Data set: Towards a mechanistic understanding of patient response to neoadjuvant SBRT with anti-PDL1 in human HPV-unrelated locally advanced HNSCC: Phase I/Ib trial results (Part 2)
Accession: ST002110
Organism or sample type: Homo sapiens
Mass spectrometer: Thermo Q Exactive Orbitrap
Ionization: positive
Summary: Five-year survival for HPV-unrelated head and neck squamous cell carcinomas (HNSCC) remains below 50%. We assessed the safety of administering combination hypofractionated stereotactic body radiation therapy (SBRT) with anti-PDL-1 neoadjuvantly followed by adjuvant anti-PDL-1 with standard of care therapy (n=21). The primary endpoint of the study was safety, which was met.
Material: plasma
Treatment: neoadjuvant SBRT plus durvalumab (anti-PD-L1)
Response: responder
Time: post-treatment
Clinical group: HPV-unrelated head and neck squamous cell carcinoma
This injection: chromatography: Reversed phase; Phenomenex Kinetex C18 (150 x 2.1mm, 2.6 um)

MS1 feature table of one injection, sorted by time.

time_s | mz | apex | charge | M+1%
29 | 291.951 | 2.7e4 | - | -
29 | 99.014 | 5.4e4 | - | -
29 | 296.863 | 2.7e4 | - | -
29 | 235.169 | 2.5e4 | - | -
29 | 151.075 | 2.4e4 | - | -
30 | 173.081 | 3.0e4 | - | -
30 | 195.962 | 2.4e4 | - | -
30 | 91.507 | 2.4e4 | - | -
30 | 85.028 | 2.2e4 | - | -
30 | 113.107 | 2.0e4 | - | -
30 | 146.961 | 2.6e4 | - | -
30 | 120.965 | 2.4e4 | - | -
31 | 187.931 | 3.4e4 | - | -
31 | 160.986 | 3.2e4 | - | -
31 | 230.982 | 3.0e4 | - | -
31 | 212.944 | 2.6e4 | - | -
31 | 153.938 | 3.2e4 | - | -
31 | 70.492 | 3.0e4 | - | -
32 | 99.013 | 4.8e4 | - | -
32 | 219.019 | 3.1e4 | - | -
32 | 311.896 | 2.7e4 | - | -
32 | 177.956 | 2.6e4 | - | -
32 | 185.154 | 2.6e4 | - | -
32 | 123.117 | 2.5e4 | - | -
32 | 156.997 | 2.5e4 | - | -
32 | 122.096 | 2.3e4 | - | -
33 | 330.916 | 3.3e4 | - | -
33 | 97.969 | 2.9e4 | - | -
33 | 153.948 | 3.5e5 | - | -
33 | 167.963 | 3.4e5 | - | -
33 | 180.950 | 2.4e5 | - | -
33 | 182.947 | 2.2e5 | - | -
33 | 169.960 | 1.8e5 | - | -
33 | 171.959 | 1.7e5 | - | -
33 | 110.522 | 1.2e5 | - | -
33 | 139.924 | 1.1e5 | - | -
33 | 121.958 | 1.1e5 | - | -
33 | 141.921 | 1.0e5 | - | -
33 | 105.963 | 9.9e4 | - | -
33 | 99.014 | 9.0e4 | - | -
34 | 89.507 | 2.8e5 | - | -
34 | 271.916 | 2.6e5 | - | -
34 | 279.910 | 1.8e5 | - | -
34 | 136.062 | 1.2e5 | - | -
34 | 162.984 | 1.1e5 | - | -
34 | 315.941 | 3.5e5 | - | -
34 | 245.915 | 3.4e5 | - | -
34 | 193.062 | 1.8e5 | - | -
34 | 314.943 | 1.8e5 | - | -
34 | 312.942 | 1.6e5 | - | -
34 | 263.946 | 1.4e5 | - | -
34 | 371.957 | 1.3e5 | - | -
34 | 426.928 | 1.3e5 | - | -
34 | 251.929 | 1.1e5 | - | -
34 | 404.872 | 9.3e4 | - | -
34 | 177.007 | 8.6e4 | - | -
34 | 225.029 | 7.6e4 | - | -
35 | 103.050 | 3.2e5 | - | -
35 | 84.038 | 3.0e5 | - | -
35 | 299.962 | 3.0e5 | - | -
35 | 159.017 | 2.9e5 | - | -
35 | 346.908 | 2.2e5 | - | -
35 | 105.003 | 2.2e5 | - | -
35 | 359.895 | 2.0e5 | - | -
35 | 225.986 | 2.0e5 | - | -
35 | 279.924 | 1.8e5 | - | -
35 | 263.925 | 1.7e5 | - | -
35 | 499.882 | 1.5e5 | - | -
35 | 302.003 | 1.5e5 | - | -
35 | 394.973 | 1.4e5 | - | -
35 | 158.013 | 1.3e5 | - | -
35 | 292.924 | 1.3e5 | - | -
35 | 161.014 | 1.2e5 | - | -
35 | 247.912 | 1.2e5 | - | -
35 | 235.952 | 1.2e5 | - | -
35 | 138.511 | 1.2e5 | - | -
35 | 276.947 | 1.2e5 | - | -
35 | 325.019 | 9.6e4 | - | -
35 | 115.028 | 9.5e4 | - | -
35 | 275.912 | 9.3e4 | - | -
35 | 136.001 | 7.6e4 | - | -
35 | 387.935 | 7.3e4 | - | -
35 | 105.021 | 5.7e4 | - | -
35 | 353.946 | 4.6e5 | 1 | 33
35 | 182.033 | 4.5e5 | - | -
35 | 229.938 | 3.4e5 | - | -
35 | 165.051 | 3.4e5 | - | -
35 | 286.941 | 3.3e5 | - | -
35 | 247.948 | 2.8e5 | - | -
35 | 254.986 | 2.7e5 | - | -
35 | 272.961 | 2.4e5 | - | -
35 | 273.916 | 2.4e5 | - | -
35 | 283.992 | 2.4e5 | - | -
35 | 117.990 | 2.3e5 | - | -
35 | 218.984 | 1.9e5 | - | -
35 | 184.030 | 1.8e5 | - | -
35 | 156.014 | 1.8e5 | - | -
35 | 170.041 | 1.7e5 | - | -
35 | 256.983 | 1.7e5 | - | -
35 | 298.965 | 1.6e5 | - | -
35 | 231.935 | 1.6e5 | - | -
35 | 249.945 | 1.4e5 | - | -
35 | 224.989 | 1.4e5 | - | -
35 | 325.951 | 1.4e5 | - | -
35 | 258.937 | 1.4e5 | - | -
35 | 101.053 | 1.4e5 | - | -
35 | 375.873 | 1.3e5 | - | -
35 | 300.963 | 1.3e5 | - | -
35 | 216.018 | 1.2e5 | - | -
35 | 158.981 | 1.2e5 | - | -
35 | 231.970 | 1.2e5 | - | -
35 | 68.982 | 1.2e5 | - | -
35 | 168.025 | 1.1e5 | - | -
35 | 174.991 | 1.1e5 | - | -
35 | 483.904 | 9.4e4 | - | -
35 | 489.853 | 9.0e4 | - | -
35 | 302.936 | 8.9e4 | - | -
35 | 198.010 | 7.8e4 | - | -
35 | 71.530 | 6.7e4 | - | -
35 | 156.984 | 4.4e5 | - | -
35 | 234.961 | 3.7e5 | - | -
35 | 198.940 | 3.7e5 | - | -
35 | 274.914 | 3.7e5 | - | -
35 | 114.558 | 3.4e5 | - | -
35 | 458.855 | 3.2e5 | - | -
35 | 328.897 | 2.5e5 | - | -
35 | 410.950 | 2.3e5 | - | -
35 | 170.066 | 2.2e5 | - | -
35 | 184.003 | 2.1e5 | - | -
35 | 442.878 | 1.7e5 | - | -
35 | 186.019 | 1.7e5 | - | -
35 | 244.946 | 1.5e5 | - | -
35 | 288.938 | 1.4e5 | - | -
35 | 89.545 | 1.3e5 | - | -
35 | 142.035 | 1.3e5 | - | -
35 | 133.968 | 1.2e5 | - | -
35 | 104.532 | 1.1e5 | - | -
35 | 439.932 | 1.1e5 | - | -
35 | 197.041 | 1.0e5 | - | -
35 | 211.039 | 9.5e4 | - | -
35 | 361.892 | 8.4e4 | - | -
35 | 250.960 | 8.2e4 | - | -
35 | 455.909 | 7.5e4 | - | -
36 | 95.545 | 4.2e5 | - | -
36 | 140.002 | 3.0e5 | - | -
36 | 344.875 | 2.9e5 | - | -
36 | 250.938 | 2.7e5 | - | -
36 | 259.936 | 2.5e5 | - | -
36 | 181.028 | 2.5e5 | - | -
36 | 147.516 | 2.4e5 | - | -
36 | 168.010 | 2.3e5 | - | -
36 | 147.990 | 2.2e5 | - | -
36 | 186.044 | 1.8e5 | - | -
36 | 104.523 | 1.8e5 | - | -
36 | 299.971 | 1.8e5 | - | -
36 | 72.009 | 1.7e5 | - | -
36 | 260.924 | 1.6e5 | - | -
36 | 126.983 | 1.3e5 | - | -
36 | 136.008 | 1.1e5 | - | -
36 | 218.948 | 1.1e5 | - | -
36 | 330.931 | 8.8e4 | - | -
36 | 116.071 | 4.1e5 | - | -
36 | 103.032 | 3.8e5 | - | -
36 | 79.520 | 3.7e5 | - | -
36 | 412.862 | 3.7e5 | - | -
36 | 396.885 | 3.7e5 | - | -
36 | 162.007 | 3.7e5 | - | -
36 | 213.018 | 2.6e5 | - | -
36 | 180.044 | 2.4e5 | - | -
36 | 109.042 | 2.2e5 | - | -
36 | 81.014 | 2.1e5 | - | -
36 | 97.534 | 1.9e5 | - | -
36 | 115.086 | 1.5e5 | - | -
36 | 231.065 | 1.4e5 | - | -
36 | 362.885 | 1.3e5 | - | -
36 | 93.015 | 1.1e5 | - | -
36 | 103.532 | 1.1e5 | - | -
36 | 93.024 | 1.1e5 | - | -
36 | 80.988 | 1.1e5 | - | -
36 | 464.872 | 4.3e5 | - | -
36 | 91.524 | 3.4e5 | - | -
36 | 278.893 | 3.3e5 | - | -
36 | 70.514 | 3.2e5 | - | -
36 | 284.937 | 3.2e5 | - | -
36 | 177.996 | 2.4e5 | - | -
36 | 300.915 | 2.2e5 | - | -
36 | 111.549 | 1.5e5 | - | -
36 | 113.035 | 1.5e5 | - | -
36 | 106.029 | 9.4e4 | - | -
37 | 758.816 | 4.0e5 | - | -
37 | 261.961 | 3.3e5 | - | -
37 | 674.851 | 3.1e5 | - | -
37 | 606.864 | 3.0e5 | - | -
37 | 742.838 | 2.9e5 | - | -
37 | 307.892 | 2.0e5 | - | -
37 | 414.868 | 1.9e5 | - | -
37 | 346.880 | 1.8e5 | - | -
37 | 101.528 | 1.7e5 | - | -
37 | 878.813 | 1.7e5 | - | -
37 | 224.927 | 1.7e5 | - | -
